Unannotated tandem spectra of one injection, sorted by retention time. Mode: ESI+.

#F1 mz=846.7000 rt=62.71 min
40-100% at m/z 184.073.
10-40% at m/z 185.076, 661.610.
0-10% at m/z 186.077.

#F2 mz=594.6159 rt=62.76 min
40-100% at m/z 576.732.
10-40% at m/z 267.286, 295.324, 323.338, 577.706.
0-10% at m/z 310.367, 324.387, 338.395, 538.655.

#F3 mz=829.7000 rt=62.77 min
40-100% at m/z 184.040, 811.817.
10-40% at m/z 185.053.
0-10% at m/z 186.039, 688.747.

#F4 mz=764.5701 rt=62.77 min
40-100% at m/z 294.314.
10-40% at m/z 102.127, 184.073.
0-10% at m/z 185.076.

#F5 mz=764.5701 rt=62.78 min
40-100% at m/z 294.339.
10-40% at m/z 184.054, 465.449, 579.632, 640.771, 746.918.
0-10% at m/z 185.033, 603.711, 623.698, 665.701, 708.658, 721.660, 745.802, 747.755.

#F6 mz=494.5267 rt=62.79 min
40-100% at m/z 256.287, 284.313.
10-40% at m/z 228.232, 282.324, 340.375, 396.450, 439.273, 475.566.
0-10% at m/z 242.282, 270.283, 477.520.

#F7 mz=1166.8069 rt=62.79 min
40-100% at m/z 582.390, 1149.284.
10-40% at m/z 495.330, 543.612, 564.488, 605.637, 628.728, 692.545, 830.817, 838.978, 916.228, 1065.248, 1079.432, 1150.292.

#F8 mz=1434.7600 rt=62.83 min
40-100% at m/z 1417.396.
10-40% at m/z 387.447, 640.970, 819.894, 860.703, 868.652, 885.755, 986.076, 1069.268, 1231.004, 1323.173, 1375.516, 1379.619, 1412.921.

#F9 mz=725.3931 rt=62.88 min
40-100% at m/z 351.374, 708.333.
10-40% at m/z 333.368, 340.044.

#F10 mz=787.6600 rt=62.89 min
40-100% at m/z 184.074, 625.775.
10-40% at m/z 769.711.
0-10% at m/z 185.061, 624.757.

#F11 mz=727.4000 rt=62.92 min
40-100% at m/z 351.370, 352.402, 353.383, 710.539.
10-40% at m/z 340.131, 342.161, 709.686.
0-10% at m/z 181.049, 341.077, 596.806, 670.581, 708.569.

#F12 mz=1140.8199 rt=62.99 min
40-100% at m/z 555.452, 564.497, 1123.183.
10-40% at m/z 457.493, 481.473, 500.183, 556.510, 589.150, 654.797, 722.847, 802.825, 997.901, 1029.129, 1124.073.

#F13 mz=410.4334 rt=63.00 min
40-100% at m/z 392.448.
10-40% at m/z 391.443, 393.411.
0-10% at m/z 350.276, 353.388.

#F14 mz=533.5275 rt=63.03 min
40-100% at m/z 95.085, 109.101, 123.117, 137.132, 533.519.
10-40% at m/z 97.101, 111.117, 113.059, 121.101, 137.096, 151.148, 155.106, 165.163, 515.517.

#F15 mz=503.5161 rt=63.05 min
40-100% at m/z 485.584.
10-40% at m/z 167.131, 191.155.
0-10% at m/z 109.050, 121.147, 123.048, 125.105, 132.070, 149.088, 177.171, 205.177, 233.186, 445.512, 486.452.

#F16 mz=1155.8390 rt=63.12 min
40-100% at m/z 548.457, 995.980, 1139.132, 1140.094.
10-40% at m/z 498.446, 516.293, 526.680, 573.556, 575.628, 596.398, 766.930, 847.428, 994.817, 1045.053.

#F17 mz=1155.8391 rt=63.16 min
40-100% at m/z 1138.236.
10-40% at m/z 579.674, 661.538, 681.057, 734.771, 757.788, 831.066, 893.789, 994.940, 1067.863, 1074.233, 1098.082, 1112.274, 1114.719.

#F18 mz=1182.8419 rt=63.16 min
40-100% at m/z 554.559, 560.586, 579.688, 596.543, 697.107, 840.757, 1020.768, 1140.930, 1151.082, 1153.207, 1165.257.
10-40% at m/z 564.622, 594.487, 1123.094.

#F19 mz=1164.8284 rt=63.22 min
40-100% at m/z 678.811, 1002.948.
10-40% at m/z 840.977, 1000.872, 1053.158, 1147.125.
0-10% at m/z 310.343, 641.778, 642.833, 812.960, 826.645, 978.026, 1108.155, 1121.274.

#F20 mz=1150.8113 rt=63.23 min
40-100% at m/z 548.427, 549.538, 645.914, 646.760, 664.568, 989.013, 1133.089.
10-40% at m/z 712.757, 786.789, 808.947, 885.872, 886.833, 1038.934, 1133.855.

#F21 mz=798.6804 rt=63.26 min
40-100% at m/z 657.697.
10-40% at m/z 184.054, 739.663, 780.755.
0-10% at m/z 309.299, 459.499.

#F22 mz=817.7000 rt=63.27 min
40-100% at m/z 184.031, 632.676.
10-40% at m/z 185.010, 799.833.
0-10% at m/z 186.082, 631.712.

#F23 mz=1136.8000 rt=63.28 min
40-100% at m/z 631.783, 648.961, 649.932, 650.931, 1119.143.
10-40% at m/z 534.455, 548.683, 630.674, 632.790, 633.626, 640.851, 646.961, 974.944, 1025.152.

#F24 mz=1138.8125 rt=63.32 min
40-100% at m/z 575.705, 634.635, 887.919, 1027.282, 1121.015.
10-40% at m/z 422.298, 533.271, 577.481, 578.479, 720.664, 927.291, 984.967, 1006.845, 1072.454.

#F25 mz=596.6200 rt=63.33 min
40-100% at m/z 578.585.
10-40% at m/z 284.294.
0-10% at m/z 256.262, 266.284, 302.305, 312.326, 560.575.

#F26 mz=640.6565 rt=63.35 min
40-100% at m/z 622.602, 640.659.
10-40% at m/z 264.268, 282.278, 296.330, 300.289, 318.299, 352.393, 380.424, 426.429, 496.508, 510.523, 580.601, 594.616.

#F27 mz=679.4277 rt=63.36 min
40-100% at m/z 511.241.
10-40% at m/z 300.288, 328.319, 455.177.
0-10% at m/z 264.267, 265.253, 282.278, 292.300, 310.309, 368.383, 567.298, 660.668, 661.678.

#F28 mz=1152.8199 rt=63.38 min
40-100% at m/z 548.539, 549.405, 550.499.
10-40% at m/z 502.552, 503.425, 568.541, 786.844, 1041.016, 1093.224, 1135.257.
0-10% at m/z 522.337, 595.426, 666.934, 1096.152.

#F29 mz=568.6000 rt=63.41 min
40-100% at m/z 568.601.
10-40% at m/z 267.268, 268.271.
0-10% at m/z 269.274, 296.330, 300.325, 301.329, 312.326, 313.329, 534.560, 549.578, 550.589.

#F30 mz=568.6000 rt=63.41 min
40-100% at m/z 267.324, 532.670.
10-40% at m/z 269.322, 534.708, 549.717, 550.695.
0-10% at m/z 313.388, 551.785.

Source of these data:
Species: Homo sapiens
Acquired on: LTQ Orbitrap Velos
Time: 0 h
Method: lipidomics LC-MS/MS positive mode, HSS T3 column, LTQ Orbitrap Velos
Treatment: mock infection
Material: primary human airway epithelial cells
Data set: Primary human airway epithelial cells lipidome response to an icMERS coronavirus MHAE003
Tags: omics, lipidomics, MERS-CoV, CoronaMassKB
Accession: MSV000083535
